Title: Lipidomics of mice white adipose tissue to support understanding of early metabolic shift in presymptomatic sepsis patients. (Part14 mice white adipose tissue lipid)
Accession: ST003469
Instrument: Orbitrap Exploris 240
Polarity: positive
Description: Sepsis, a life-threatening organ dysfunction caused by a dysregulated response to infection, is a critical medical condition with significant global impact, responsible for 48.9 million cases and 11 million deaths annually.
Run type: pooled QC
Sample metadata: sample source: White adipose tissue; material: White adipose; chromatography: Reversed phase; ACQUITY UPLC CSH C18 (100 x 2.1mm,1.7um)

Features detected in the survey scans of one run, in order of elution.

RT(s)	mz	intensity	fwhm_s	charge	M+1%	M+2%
786	985.103	6.5e5	6	1	72	-
786	864.647	6.1e5	10	-	-	-
787	1150.307	2.2e6	6	1	67	42
787	877.161	1.7e6	7	1	84	85
787	1148.309	1.6e6	6	1	111	-
787	1027.182	1.1e6	3	1	96	107
787	1051.154	1.1e6	5	1	77	59
787	1066.135	1.1e6	5	1	90	56
787	1065.133	9.3e5	5	-	-	-
787	1103.266	8.2e6	6	1	54	27
787	1086.249	2.8e6	6	1	101	91
787	1160.231	1.3e6	5	1	92	55
787	686.573	1.2e6	6	1	56	-
787	1042.226	1.1e6	4	1	100	-
787	785.653	1.0e6	5	1	58	-
787	891.211	9.0e5	5	1	79	86
787	1063.253	7.7e5	4	-	-	-
787	709.515	6.7e5	3	-	-	-
787	1025.265	6.5e5	8	-	-	-
787	750.554	5.7e5	5	-	-	-
788	1118.224	2.9e6	5	1	99	81
788	815.636	1.6e6	7	-	-	-
788	1105.173	1.5e6	5	1	100	65
788	968.312	1.4e6	8	1	72	-
788	1104.172	1.3e6	4	-	-	-
788	1117.229	1.1e6	4	-	-	-
788	1123.219	6.5e5	5	-	-	-
789	1138.251	7.9e6	9	1	47	24
789	1190.316	7.2e6	5	1	111	104
789	638.572	6.2e6	4	1	45	12
789	1254.188	5.5e6	4	1	106	110
789	652.588	4.9e6	4	1	42	-
789	1310.250	3.4e6	5	1	129	-
789	1061.255	2.9e6	5	-	-	-
789	925.271	2.9e6	8	-	-	-
789	1223.327	2.3e6	3	1	100	74
789	1162.291	1.7e6	5	1	97	104
789	1176.293	1.6e6	5	1	106	95
789	682.541	1.5e6	4	1	50	-
789	1003.287	1.2e6	8	-	-	-
